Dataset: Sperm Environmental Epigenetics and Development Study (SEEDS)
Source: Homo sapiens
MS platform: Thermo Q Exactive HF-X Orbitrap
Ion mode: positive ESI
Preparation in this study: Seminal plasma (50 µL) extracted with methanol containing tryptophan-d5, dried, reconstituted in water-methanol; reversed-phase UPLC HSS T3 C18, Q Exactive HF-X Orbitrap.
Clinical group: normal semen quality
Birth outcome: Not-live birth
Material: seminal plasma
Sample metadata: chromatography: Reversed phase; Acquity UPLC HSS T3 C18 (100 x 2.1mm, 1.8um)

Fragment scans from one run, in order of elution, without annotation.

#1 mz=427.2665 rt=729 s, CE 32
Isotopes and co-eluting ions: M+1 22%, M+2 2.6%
{427.2671, 1.000};{413.1824, 0.016};{409.2205, 0.007};{395.1764, 0.036};{377.1860, 0.012};{223.0462, 0.005};{185.0119, 0.007}

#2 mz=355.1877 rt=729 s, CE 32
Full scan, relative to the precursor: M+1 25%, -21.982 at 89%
{355.1877, 1.000}

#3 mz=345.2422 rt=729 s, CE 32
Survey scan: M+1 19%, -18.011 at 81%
{345.2468, 0.536};{327.2324, 1.000};{299.2373, 0.112};{296.9556, 0.190};{278.9437, 0.112};{145.1028, 0.110};{143.0861, 0.104};{131.0864, 0.111};{95.0862, 0.100};{81.0705, 0.123}

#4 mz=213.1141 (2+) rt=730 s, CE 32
{213.1170, 1.000};{201.9236, 0.135};{198.9912, 0.279};{183.9117, 0.350};{171.0796, 0.166};{168.9754, 0.145};{160.9832, 0.191};{143.0864, 0.155};{134.9751, 0.153};{88.0755, 0.249}

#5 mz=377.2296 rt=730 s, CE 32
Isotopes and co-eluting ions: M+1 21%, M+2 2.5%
{377.2271, 1.000};{359.2142, 0.033};{152.0798, 0.007};{90.9921, 0.006}

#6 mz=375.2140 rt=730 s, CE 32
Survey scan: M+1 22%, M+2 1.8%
{375.2142, 1.000};{357.2036, 0.041}

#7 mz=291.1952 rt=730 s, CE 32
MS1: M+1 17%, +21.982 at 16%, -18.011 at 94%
{291.1994, 1.000};{273.1842, 0.654};{263.2008, 0.254};{247.2064, 0.490};{245.1899, 0.528};{147.0806, 0.287};{133.1014, 0.265};{121.1011, 0.226};{119.0856, 0.405};{105.0698, 0.337}

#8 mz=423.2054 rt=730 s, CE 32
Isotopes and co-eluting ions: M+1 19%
{409.1895, 0.342};{391.1791, 1.000};{373.1685, 0.457};{355.1577, 0.088};{321.1758, 0.110};{303.1635, 0.153};{265.0655, 0.094};{239.0578, 0.070};{183.0329, 0.085};{165.0224, 0.065}

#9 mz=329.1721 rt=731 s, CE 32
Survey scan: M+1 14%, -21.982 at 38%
{329.1721, 1.000};{311.1622, 0.014}

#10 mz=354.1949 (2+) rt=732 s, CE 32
{391.1795, 0.698};{373.1679, 0.871};{354.1951, 0.155};{347.1902, 0.181};{329.1843, 0.147};{321.1736, 0.569};{304.1660, 0.146};{303.1629, 1.000};{263.2009, 0.234};{245.1902, 0.136}

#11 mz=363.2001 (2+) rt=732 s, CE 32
{392.1788, 0.139};{391.1800, 0.808};{373.1686, 0.901};{363.1990, 0.175};{354.1935, 0.350};{347.1886, 0.261};{321.1747, 0.630};{303.1634, 1.000};{299.2019, 0.211};{263.1997, 0.289}

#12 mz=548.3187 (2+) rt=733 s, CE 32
{743.3906, 0.178};{725.3923, 0.254};{391.1794, 0.808};{373.1680, 0.675};{354.6929, 0.355};{354.1948, 1.000};{321.1757, 0.259};{317.2121, 0.165};{303.1638, 0.446};{299.1965, 0.306}

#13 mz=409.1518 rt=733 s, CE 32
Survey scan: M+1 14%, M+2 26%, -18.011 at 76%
{391.1710, 1.000};{373.1689, 0.396};{319.1190, 0.121};{303.1647, 0.135};{265.0715, 0.425};{209.0113, 0.139};{203.0212, 0.280};{185.0112, 0.692};{183.0339, 0.113};{131.0006, 0.250}

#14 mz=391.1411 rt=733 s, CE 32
{377.1882, 0.140};{373.1682, 1.000};{355.1573, 0.193};{321.1750, 0.145};{303.1633, 0.325};{265.0686, 0.298};{239.0585, 0.117};{221.0468, 0.154};{185.0113, 0.204};{165.0225, 0.215}

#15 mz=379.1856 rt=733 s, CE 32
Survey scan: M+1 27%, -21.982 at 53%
{377.1901, 0.375};{361.1734, 1.000};{359.1808, 0.055};{295.1315, 0.032};{271.1295, 0.052};{269.1148, 0.098};{201.0510, 0.032};{199.0356, 0.039};{161.0200, 0.046};{135.0018, 0.056}

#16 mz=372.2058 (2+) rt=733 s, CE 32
{391.1791, 0.807};{374.1714, 0.158};{372.2036, 1.000};{358.1965, 0.199};{354.1930, 0.451};{321.1721, 0.428};{303.1615, 0.544};{301.2150, 0.158};{299.2011, 0.217};{263.2003, 0.269}

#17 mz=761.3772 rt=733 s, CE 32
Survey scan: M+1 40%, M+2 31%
{409.1522, 0.339};{391.1418, 1.000};{390.1487, 0.088};{389.1400, 0.089};{373.1367, 0.080};{321.1363, 0.133};{319.1219, 0.135};{265.0730, 0.220};{203.0205, 0.117};{185.0107, 0.326}

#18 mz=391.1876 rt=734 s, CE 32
{373.1686, 1.000};{355.1589, 0.198};{321.1750, 0.187};{303.1633, 0.305};{265.0685, 0.306};{239.0595, 0.141};{221.0491, 0.137};{185.0114, 0.159};{183.0325, 0.163};{165.0227, 0.180}

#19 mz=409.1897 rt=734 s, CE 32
{391.1728, 1.000};{377.2076, 0.101};{373.1677, 0.384};{303.1650, 0.105};{265.0718, 0.361};{209.0093, 0.139};{203.0210, 0.316};{185.0111, 0.563};{183.0335, 0.093};{131.0004, 0.244}

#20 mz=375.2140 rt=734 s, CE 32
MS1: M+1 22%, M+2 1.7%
{375.2144, 1.000};{357.2028, 0.057}

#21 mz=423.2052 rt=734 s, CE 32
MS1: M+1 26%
{409.1889, 0.353};{391.1786, 1.000};{373.1683, 0.474};{355.1579, 0.081};{321.1765, 0.089};{303.1638, 0.165};{265.0691, 0.114};{221.0469, 0.082};{183.0338, 0.063};{165.0228, 0.082}

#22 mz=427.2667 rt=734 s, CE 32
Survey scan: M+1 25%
{427.2672, 1.000};{413.1777, 0.007};{395.1794, 0.013}

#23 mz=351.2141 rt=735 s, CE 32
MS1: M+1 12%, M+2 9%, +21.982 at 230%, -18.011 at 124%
{351.2158, 1.000};{333.1851, 0.056};{322.9576, 0.225};{315.1651, 0.096};{304.9456, 0.146};{301.2149, 0.045};{258.8599, 0.052};{220.8847, 0.155};{218.8677, 0.162};{202.8737, 0.167}

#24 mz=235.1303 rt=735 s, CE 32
{235.1286, 1.000};{220.9906, 0.019};{207.0521, 0.043};{206.9250, 0.029};{189.0421, 0.048};{188.9662, 0.019};{179.1066, 0.022};{175.1500, 0.026};{140.8955, 0.031};{84.9591, 0.052}

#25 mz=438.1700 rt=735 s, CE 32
{406.1566, 0.846};{405.2856, 0.783};{392.1829, 0.911};{388.1368, 1.000};{315.7538, 0.735};{241.0500, 0.709};{102.8696, 0.710}

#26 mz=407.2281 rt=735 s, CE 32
{407.2236, 0.728};{393.1974, 0.572};{389.1457, 0.990};{375.1936, 1.000};{371.1343, 0.386};{331.1569, 0.330};{282.7297, 0.215};{80.9489, 0.227}

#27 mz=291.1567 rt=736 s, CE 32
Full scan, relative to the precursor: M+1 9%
{291.1550, 1.000};{276.9432, 0.017};{273.1814, 0.029};{220.8833, 0.033};{219.8730, 0.017};{218.8675, 0.073};{208.8817, 0.023};{202.8725, 0.020};{176.0808, 0.303};{84.9590, 0.017}

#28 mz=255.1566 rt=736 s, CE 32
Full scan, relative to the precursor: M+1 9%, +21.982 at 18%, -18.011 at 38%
{255.1568, 1.000};{241.0383, 0.015};{240.9373, 0.016};{222.9964, 0.020};{213.0092, 0.016};{208.9779, 0.016};{196.9192, 0.011};{195.0002, 0.011};{139.0734, 0.014};{84.9598, 0.041}

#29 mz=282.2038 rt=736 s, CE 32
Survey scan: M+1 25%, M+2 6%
{282.2048, 0.637};{264.1923, 0.016};{253.8813, 0.018};{250.2379, 0.028};{250.1778, 1.000};{250.1148, 0.014};{208.0395, 0.012};{84.9597, 0.018}

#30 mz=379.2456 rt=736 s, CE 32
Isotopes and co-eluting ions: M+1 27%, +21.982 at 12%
{379.2471, 1.000};{377.1881, 0.013};{361.2482, 0.072};{347.1521, 0.014};{341.3983, 0.007};{217.0690, 0.006};{199.0662, 0.013};{98.9830, 0.006};{80.9477, 0.009}
